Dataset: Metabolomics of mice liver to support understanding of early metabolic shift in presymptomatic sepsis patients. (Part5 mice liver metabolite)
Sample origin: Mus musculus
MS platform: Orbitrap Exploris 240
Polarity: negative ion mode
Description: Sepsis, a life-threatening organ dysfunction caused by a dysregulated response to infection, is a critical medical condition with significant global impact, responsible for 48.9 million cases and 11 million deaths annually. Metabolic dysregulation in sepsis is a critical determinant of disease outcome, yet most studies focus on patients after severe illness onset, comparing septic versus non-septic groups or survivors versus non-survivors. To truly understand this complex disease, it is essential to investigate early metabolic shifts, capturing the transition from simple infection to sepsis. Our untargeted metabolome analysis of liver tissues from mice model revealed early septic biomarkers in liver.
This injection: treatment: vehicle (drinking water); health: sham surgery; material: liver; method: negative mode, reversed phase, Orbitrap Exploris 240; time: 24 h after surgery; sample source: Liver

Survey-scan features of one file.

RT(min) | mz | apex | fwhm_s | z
3.89 | 197.902 | 5.9e5 | 91 | -
3.89 | 137.899 | 5.7e5 | 38 | -
3.97 | 125.873 | 1.2e6 | 7 | -
4.02 | 285.073 | 1.1e6 | 4 | -
4.02 | 380.225 | 3.8e5 | 4 | 1
4.09 | 125.873 | 1.3e6 | 6 | -
4.09 | 127.870 | 8.1e5 | 12 | -
4.13 | 235.926 | 2.5e6 | 134 | 1
4.13 | 135.902 | 1.9e6 | 14 | -
4.16 | 145.931 | 2.7e6 | 21 | 1
4.18 | 275.010 | 2.2e6 | 6 | -
4.18 | 89.024 | 5.3e5 | 18 | -
4.18 | 264.981 | 3.5e5 | 6 | -
4.19 | 360.099 | 3.5e6 | 4 | 1
4.19 | 406.104 | 1.5e6 | 4 | 1
4.19 | 231.020 | 7.5e5 | 4 | 1
4.19 | 276.018 | 6.6e5 | 4 | 1
4.19 | 316.109 | 6.4e5 | 4 | 1
4.19 | 491.194 | 6.1e5 | 3 | 1
4.19 | 474.092 | 4.9e5 | 4 | 1
4.19 | 265.989 | 3.8e5 | 4 | 1
4.23 | 89.024 | 5.0e5 | 3 | -
4.25 | 217.119 | 8.0e5 | 4 | 1
4.28 | 135.031 | 1.8e6 | 3 | 1
4.30 | 286.189 | 4.3e5 | 3 | 1
4.35 | 225.897 | 1.8e6 | 11 | 1
4.35 | 215.868 | 1.5e6 | 6 | 1
4.35 | 125.873 | 1.3e6 | 4 | -
4.35 | 127.870 | 7.7e5 | 6 | 1
4.35 | 207.837 | 4.2e5 | 5 | -
4.35 | 205.840 | 4.0e5 | 5 | -
4.40 | 217.119 | 3.0e6 | 3 | 1
4.41 | 68.996 | 1.2e6 | 22 | 1
4.41 | 180.067 | 6.1e5 | 3 | 1
4.41 | 324.989 | 4.7e5 | 3 | -
4.42 | 89.024 | 4.9e5 | 5 | -
4.43 | 286.188 | 8.4e5 | 3 | 1
4.44 | 225.897 | 1.1e6 | 5 | -
4.44 | 135.902 | 8.6e5 | 5 | -
4.45 | 132.868 | 3.8e5 | 12 | -
4.45 | 217.866 | 3.5e5 | 4 | -
4.47 | 308.162 | 5.9e5 | 3 | 1
4.47 | 215.868 | 5.9e5 | 4 | -
4.47 | 125.873 | 4.8e5 | 4 | -
4.47 | 219.081 | 3.7e5 | 3 | -
4.47 | 227.894 | 3.7e5 | 5 | -
4.50 | 611.145 | 8.5e6 | 3 | 1
4.50 | 231.932 | 1.6e6 | 4 | -
4.50 | 187.942 | 1.4e6 | 4 | -
4.50 | 665.064 | 9.0e5 | 3 | 1
4.50 | 277.086 | 8.1e5 | 2 | -
4.50 | 191.020 | 5.2e5 | 3 | -
4.50 | 89.024 | 5.0e5 | 5 | -
4.55 | 245.114 | 1.6e6 | 3 | 1
4.55 | 145.931 | 1.3e6 | 5 | -
4.55 | 225.897 | 9.0e5 | 5 | 1
4.55 | 135.902 | 7.5e5 | 5 | -
4.55 | 215.868 | 4.2e5 | 5 | -
4.56 | 151.026 | 5.3e6 | 3 | 1
4.56 | 265.019 | 4.0e5 | 3 | 1
4.57 | 89.024 | 4.7e5 | 5 | -
4.57 | 102.949 | 3.6e5 | 7 | -
4.58 | 258.146 | 6.6e5 | 3 | -
4.59 | 231.135 | 1.3e6 | 3 | 1
4.59 | 281.114 | 3.6e5 | 3 | -
4.60 | 243.062 | 1.3e7 | 3 | 1
4.60 | 357.055 | 9.7e6 | 3 | 1
4.60 | 279.039 | 7.5e6 | 3 | 1
4.60 | 112.986 | 5.9e6 | 4 | 1
4.60 | 289.068 | 1.9e6 | 3 | 1
4.60 | 306.058 | 1.9e6 | 3 | 1
4.60 | 367.927 | 1.8e6 | 3 | 1
4.60 | 387.985 | 1.6e6 | 4 | 1
4.60 | 377.956 | 1.1e6 | 4 | 1
4.60 | 342.987 | 4.5e5 | 3 | -
4.60 | 202.079 | 4.4e5 | 4 | -
4.60 | 540.044 | 4.3e5 | 3 | -
4.60 | 200.056 | 4.3e5 | 3 | -
4.60 | 403.904 | 4.1e5 | 3 | 1
4.60 | 359.031 | 3.9e5 | 3 | 1
4.62 | 132.868 | 4.3e5 | 26 | -
4.62 | 219.081 | 3.7e5 | 3 | -
4.64 | 103.040 | 3.6e5 | 4 | -
4.65 | 245.114 | 1.9e6 | 3 | 1
4.67 | 258.146 | 2.7e6 | 3 | 1
4.68 | 89.024 | 4.6e5 | 17 | -
4.69 | 127.870 | 4.2e5 | 5 | -
4.72 | 125.873 | 6.7e5 | 9 | -
4.74 | 231.135 | 2.5e6 | 3 | 1
4.74 | 292.167 | 3.9e5 | 3 | 1
4.74 | 366.029 | 3.9e5 | 3 | -
4.75 | 356.000 | 3.9e5 | 3 | -
4.80 | 337.044 | 9.4e5 | 3 | 1
4.87 | 225.897 | 1.3e6 | 24 | -
4.87 | 135.902 | 1.1e6 | 24 | -
4.87 | 215.868 | 9.8e5 | 21 | -
4.87 | 125.873 | 8.9e5 | 8 | -
4.87 | 217.866 | 6.3e5 | 21 | 1
4.87 | 127.870 | 5.7e5 | 17 | 1
4.87 | 227.894 | 3.8e5 | 24 | -
4.91 | 259.130 | 1.1e6 | 4 | 1
4.93 | 568.139 | 4.2e5 | 3 | 1
4.99 | 201.124 | 1.5e6 | 3 | 1
4.99 | 237.088 | 7.0e5 | 3 | 1
4.99 | 346.047 | 3.9e5 | 3 | -
5.01 | 320.092 | 4.2e5 | 3 | 1
5.02 | 286.189 | 6.8e5 | 3 | 1
5.03 | 429.127 | 1.3e6 | 3 | 1
5.04 | 259.130 | 6.3e6 | 3 | 1
5.04 | 320.173 | 4.9e5 | 3 | 1
5.04 | 89.024 | 4.8e5 | 7 | -
5.04 | 396.141 | 4.2e5 | 3 | -
5.05 | 267.074 | 3.0e7 | 3 | 1
5.05 | 381.066 | 7.0e6 | 3 | 1
5.05 | 112.986 | 6.2e6 | 4 | 1
5.05 | 535.155 | 2.8e6 | 3 | 1
5.05 | 330.069 | 1.8e6 | 3 | 1
5.05 | 303.050 | 1.4e6 | 3 | 1
5.05 | 68.996 | 1.1e6 | 10 | 1
5.05 | 325.108 | 7.4e5 | 3 | 1
5.05 | 803.236 | 6.1e5 | 3 | -
5.05 | 202.079 | 5.5e5 | 4 | 1
5.05 | 413.004 | 4.8e5 | 4 | 1
5.05 | 411.996 | 3.7e5 | 5 | -
5.05 | 571.131 | 3.7e5 | 3 | -
5.06 | 360.071 | 1.9e6 | 3 | 1
5.06 | 391.939 | 4.3e5 | 5 | 1
5.06 | 628.153 | 3.6e5 | 3 | 1
5.08 | 625.161 | 1.6e6 | 3 | 1
5.12 | 187.109 | 7.2e5 | 3 | -
5.13 | 201.124 | 2.1e6 | 3 | 1
5.13 | 125.873 | 4.5e5 | 4 | -
5.13 | 346.046 | 4.4e5 | 3 | 1
5.13 | 336.018 | 4.1e5 | 3 | -
5.16 | 225.897 | 1.1e6 | 14 | 1
5.16 | 135.902 | 1.0e6 | 8 | -
5.16 | 215.869 | 9.2e5 | 13 | 1
5.16 | 125.873 | 7.6e5 | 10 | -
5.16 | 127.870 | 5.3e5 | 12 | -
5.19 | 182.046 | 1.9e6 | 3 | 1
5.19 | 89.024 | 4.4e5 | 8 | -
5.19 | 251.104 | 3.7e5 | 3 | -
5.19 | 132.868 | 3.6e5 | 16 | -
5.23 | 187.109 | 3.2e6 | 3 | 1
5.23 | 332.031 | 6.0e5 | 3 | 1
5.23 | 322.003 | 4.8e5 | 3 | 1
5.23 | 311.974 | 3.5e5 | 3 | -
5.24 | 821.908 | 7.3e5 | 3 | 2
5.29 | 865.424 | 4.7e5 | 3 | 2
5.30 | 251.104 | 1.3e6 | 3 | 1
5.30 | 233.097 | 6.2e5 | 3 | -
5.30 | 357.961 | 3.8e5 | 3 | -
5.31 | 215.140 | 2.8e6 | 3 | 1
5.31 | 360.062 | 4.3e5 | 3 | -
5.31 | 350.034 | 3.9e5 | 3 | -
5.32 | 89.024 | 4.1e5 | 6 | -
5.33 | 283.068 | 1.5e7 | 3 | 1
5.33 | 397.061 | 1.8e6 | 3 | 1
5.33 | 567.145 | 8.2e5 | 2 | -
5.33 | 407.933 | 4.4e5 | 3 | 1
5.33 | 382.993 | 4.3e5 | 3 | 1
5.35 | 292.130 | 3.6e5 | 3 | 1
5.40 | 373.221 | 5.0e5 | 3 | -
5.42 | 265.119 | 7.4e5 | 3 | 1
5.43 | 225.897 | 1.0e6 | 10 | -
5.43 | 215.869 | 7.7e5 | 9 | -
5.43 | 125.873 | 7.2e5 | 9 | 1
5.43 | 217.866 | 4.9e5 | 9 | -
5.45 | 316.188 | 6.8e5 | 3 | 1
5.45 | 89.024 | 4.2e5 | 3 | -
5.46 | 279.099 | 5.0e5 | 3 | -
5.48 | 178.978 | 7.9e5 | 108 | -
5.50 | 265.083 | 7.2e5 | 3 | 1
5.50 | 89.024 | 4.5e5 | 3 | -
5.50 | 272.125 | 3.7e5 | 3 | -
5.51 | 444.168 | 4.5e6 | 3 | 1
5.51 | 490.174 | 2.7e6 | 3 | 1
5.51 | 172.122 | 1.8e6 | 3 | 1
5.51 | 317.044 | 1.7e6 | 3 | -
5.51 | 617.298 | 1.4e6 | 3 | -
5.51 | 231.932 | 1.3e6 | 8 | -
5.51 | 318.052 | 1.2e6 | 3 | 1
5.51 | 187.942 | 1.1e6 | 8 | -
5.51 | 308.024 | 1.1e6 | 3 | 1
5.51 | 297.995 | 6.7e5 | 3 | 1
5.51 | 558.161 | 5.7e5 | 3 | 1
5.51 | 434.140 | 5.4e5 | 3 | -
5.51 | 461.221 | 5.1e5 | 3 | -
5.51 | 273.055 | 4.5e5 | 3 | -
5.51 | 400.179 | 3.7e5 | 2 | -
5.51 | 435.147 | 3.7e5 | 3 | -
5.51 | 475.983 | 3.7e5 | 3 | 1
5.52 | 443.162 | 5.7e5 | 3 | -
5.52 | 307.016 | 3.7e5 | 5 | -
5.55 | 436.118 | 1.2e6 | 3 | 1
5.55 | 482.124 | 5.3e5 | 3 | 1
5.57 | 428.068 | 3.9e6 | 3 | 1
5.57 | 474.073 | 1.7e6 | 3 | 1
5.57 | 308.994 | 1.3e6 | 4 | -
5.57 | 164.072 | 1.3e6 | 3 | 1
